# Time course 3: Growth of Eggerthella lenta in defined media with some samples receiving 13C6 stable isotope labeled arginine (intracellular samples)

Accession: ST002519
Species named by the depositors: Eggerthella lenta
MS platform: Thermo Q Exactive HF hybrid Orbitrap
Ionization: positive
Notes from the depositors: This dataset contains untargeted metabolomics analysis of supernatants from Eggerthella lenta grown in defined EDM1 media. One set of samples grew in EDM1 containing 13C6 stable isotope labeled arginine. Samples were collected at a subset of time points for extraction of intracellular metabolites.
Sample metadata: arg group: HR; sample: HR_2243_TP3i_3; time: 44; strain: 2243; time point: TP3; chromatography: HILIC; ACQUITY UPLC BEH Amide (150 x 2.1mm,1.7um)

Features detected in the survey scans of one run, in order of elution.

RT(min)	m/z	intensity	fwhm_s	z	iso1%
9.83	197.168	8.5e4	14	-	-
9.83	106.050	7.2e4	8	-	-
9.84	77.039	7.5e5	3	-	-
9.84	90.055	5.9e5	7	-	-
9.84	291.907	1.0e5	9	-	-
9.84	234.956	6.3e4	11	-	-
9.84	540.332	5.4e4	25	-	-
9.84	157.084	5.1e4	15	-	-
9.84	370.840	4.9e4	8	-	-
9.85	214.146	4.0e5	11	-	-
9.85	214.054	1.0e5	14	-	-
9.85	214.060	1.0e5	12	-	-
9.85	193.930	8.9e4	12	-	-
9.85	214.130	7.5e4	20	-	-
9.86	60.045	4.1e5	6	-	-
9.86	198.177	2.5e5	36	-	-
9.86	231.103	7.9e4	11	-	-
9.86	218.153	4.7e4	21	-	-
9.87	61.040	2.3e5	7	-	-
9.88	195.123	4.6e4	7	-	-
9.89	133.097	5.5e5	3	-	-
9.89	182.123	5.2e5	4	-	-
9.89	122.081	1.3e5	6	-	-
9.89	265.009	7.6e4	2	-	-
9.89	214.040	7.2e4	9	-	-
9.89	392.927	5.8e4	2	-	-
9.89	140.118	4.5e4	4	-	-
9.90	263.013	7.8e5	4	-	-
9.90	244.041	2.9e5	4	-	-
9.90	137.111	2.8e5	3	-	-
9.90	182.136	2.3e5	3	-	-
9.90	110.071	2.2e5	4	-	-
9.90	120.084	2.1e5	3	-	-
9.90	60.257	1.8e5	3	-	-
9.90	481.056	1.1e5	3	-	-
9.90	294.951	8.0e4	3	-	-
9.90	159.076	8.0e4	4	-	-
9.90	151.984	7.4e4	3	-	-
9.90	183.143	7.1e4	3	-	-
9.90	214.211	6.9e4	6	-	-
9.90	198.195	6.6e4	16	-	-
9.90	122.027	6.3e4	3	-	-
9.90	213.976	6.3e4	23	-	-
9.90	196.121	6.1e4	8	-	-
9.90	164.113	6.0e4	3	-	-
9.91	214.112	2.7e5	6	-	-
9.91	134.081	2.4e5	5	-	-
9.91	165.097	1.8e5	5	-	-
9.91	60.258	1.3e5	4	-	-
9.92	214.071	4.0e5	10	-	-
9.92	176.103	2.1e5	5	-	-
9.92	215.104	1.3e5	18	-	-
9.92	157.061	7.8e4	19	-	-
9.92	224.060	7.1e4	8	-	-
9.92	196.184	6.7e4	5	-	-
9.93	220.171	4.4e4	18	-	-
9.95	133.028	6.0e4	2	-	-
9.95	137.983	5.0e4	3	-	-
9.96	214.067	2.6e5	14	-	-
9.97	234.948	6.8e4	6	-	-
9.97	78.042	5.2e4	4	-	-
9.99	214.049	8.0e4	16	-	-
9.99	159.027	4.4e4	8	-	-
10.01	214.972	1.6e5	20	-	-
10.01	142.939	7.5e4	8	-	-
10.01	118.069	4.6e4	25	-	-
10.02	95.049	4.2e5	53	-	-
10.02	61.040	2.7e5	13	-	-
10.02	86.060	2.0e5	37	-	-
10.02	87.092	1.6e5	4	-	-
10.02	200.074	5.3e4	31	-	-
10.04	114.091	3.6e5	5	-	-
10.04	140.962	7.6e4	35	-	-
10.04	119.086	7.2e4	11	-	-
10.04	183.989	4.5e4	8	-	-
10.05	60.045	4.0e5	8	-	-
10.06	115.087	8.0e5	4	-	-
10.06	120.066	3.0e5	4	-	-
10.06	88.076	2.1e5	10	-	-
10.06	74.060	2.1e5	7	-	-
10.06	214.127	1.1e5	7	-	-
10.06	291.907	1.0e5	21	-	-
10.06	106.050	6.2e4	6	-	-
10.06	130.159	5.8e4	19	-	-
10.06	198.174	4.9e4	6	-	-
10.07	313.016	2.3e5	10	-	-
10.07	214.137	5.1e4	21	-	-
10.12	214.151	1.5e5	5	-	-
10.13	214.053	1.0e5	10	-	-
10.14	214.060	1.3e5	12	-	-
10.15	95.049	4.4e5	5	-	-
10.15	70.065	2.5e5	3	-	-
10.15	88.076	2.2e5	4	-	-
10.15	128.019	8.5e4	19	-	-
10.15	106.050	6.9e4	14	-	-
10.16	90.055	5.9e5	11	-	-
10.16	105.045	2.0e5	50	-	-
10.16	87.092	1.6e5	5	-	-
10.16	196.184	8.6e4	19	-	-
10.16	64.016	5.8e4	11	-	-
10.17	196.180	2.0e5	27	-	-
10.17	151.035	1.9e5	26	1	17
10.17	105.070	1.5e5	23	-	-
10.17	110.009	1.4e5	21	-	-
10.17	197.168	8.3e4	6	-	-
10.17	119.086	6.9e4	9	-	-
10.17	132.108	5.3e4	40	-	-
10.19	198.196	7.6e4	21	-	-
10.20	214.972	1.9e5	6	-	-
10.20	97.969	1.8e5	14	-	-
10.20	213.213	1.7e5	6	-	-
10.20	494.812	1.0e5	8	-	-
10.20	196.156	8.4e4	5	-	-
10.21	159.027	5.6e4	14	-	-
10.22	214.030	3.3e5	12	1	14
10.22	74.060	1.6e5	3	-	-
10.24	198.174	5.7e4	3	-	-
10.25	288.196	4.6e4	30	-	-
10.26	158.034	4.5e4	4	-	-
10.27	95.049	4.0e5	4	-	-
10.27	214.034	3.3e5	4	-	-
10.27	158.035	5.5e4	6	-	-
10.28	114.091	3.9e5	20	-	-
10.28	214.126	7.8e4	6	-	-
10.28	159.027	6.0e4	19	-	-
10.28	200.164	5.5e4	29	-	-
10.29	120.081	4.3e5	47	-	-
10.29	60.045	4.1e5	10	1	7
10.29	86.060	2.4e5	16	-	-
10.29	142.948	1.4e5	25	-	-
10.29	234.956	8.4e4	22	-	-
10.29	214.041	8.1e4	18	-	-
10.29	220.892	7.4e4	18	-	-
10.29	198.196	7.4e4	11	-	-
10.29	118.067	6.1e4	36	-	-
10.29	118.088	5.9e4	7	-	-
10.30	90.055	5.6e5	6	-	-
10.30	214.070	3.9e5	6	1	7
10.30	61.040	2.7e5	6	-	-
10.30	196.153	6.3e4	5	-	-
10.30	214.211	5.6e4	8	-	-
10.30	132.096	4.6e4	9	-	-
10.30	103.054	4.4e4	50	-	-
10.31	119.086	7.3e4	5	-	-
10.31	540.331	5.8e4	8	-	-
10.31	214.313	4.8e4	4	-	-
10.32	60.045	4.1e5	5	1	7
10.32	121.087	1.4e5	9	-	-
10.32	214.129	7.6e4	11	-	-
10.34	231.111	1.5e5	3	-	-
10.34	196.156	1.0e5	21	-	-
10.34	196.187	6.0e4	11	-	-
10.35	119.086	6.0e4	6	-	-
10.35	200.074	5.0e4	18	-	-
10.36	84.960	3.4e5	6	-	-
10.36	86.060	2.4e5	4	-	-
10.36	74.060	2.2e5	5	-	-
10.36	110.009	1.2e5	12	-	-
10.37	198.181	1.8e5	7	-	-
10.37	158.024	1.7e5	4	-	-
10.38	197.168	1.1e5	26	-	-
10.38	214.126	5.8e4	5	-	-
10.39	213.207	1.1e5	23	-	-
10.39	214.977	9.8e4	27	-	-
10.39	195.123	4.8e4	18	-	-
10.40	90.055	5.6e5	7	-	-
10.40	84.081	1.6e5	8	-	-
10.40	213.968	4.4e4	11	-	-
10.41	214.145	2.7e5	5	-	-
10.41	74.060	2.2e5	3	-	-
10.41	88.076	2.1e5	16	-	-
10.41	106.050	7.2e4	8	-	-
10.41	192.102	4.6e4	11	-	-
10.42	214.067	2.8e5	8	-	-
10.44	105.045	2.1e5	5	-	-
10.44	220.170	4.7e4	20	-	-
10.44	197.166	4.6e4	16	-	-
10.45	118.089	4.5e4	11	-	-
10.46	74.060	2.0e5	3	-	-
10.46	214.113	2.0e5	10	-	-
10.48	88.076	2.2e5	3	-	-
10.49	200.074	6.6e4	21	-	-
10.49	152.947	4.5e4	25	-	-
10.50	70.065	2.8e5	5	-	-
10.50	197.169	5.5e4	5	-	-
10.50	106.050	5.5e4	4	-	-
10.50	132.108	4.9e4	7	-	-
10.51	90.055	6.4e5	8	-	-
10.51	143.997	2.4e5	33	-	-
10.51	100.112	1.5e5	18	-	-
10.51	214.126	8.1e4	11	-	-
10.51	204.919	5.2e4	35	-	-
10.52	167.013	4.6e5	31	1	8
10.52	198.177	2.9e5	34	-	-
10.52	86.060	2.6e5	14	-	-
10.52	114.066	1.9e5	108	-	-
10.52	107.070	1.2e5	66	-	-
10.52	195.123	5.8e4	16	-	-
10.52	218.984	4.7e4	6	-	-
10.52	116.107	4.4e4	28	-	-
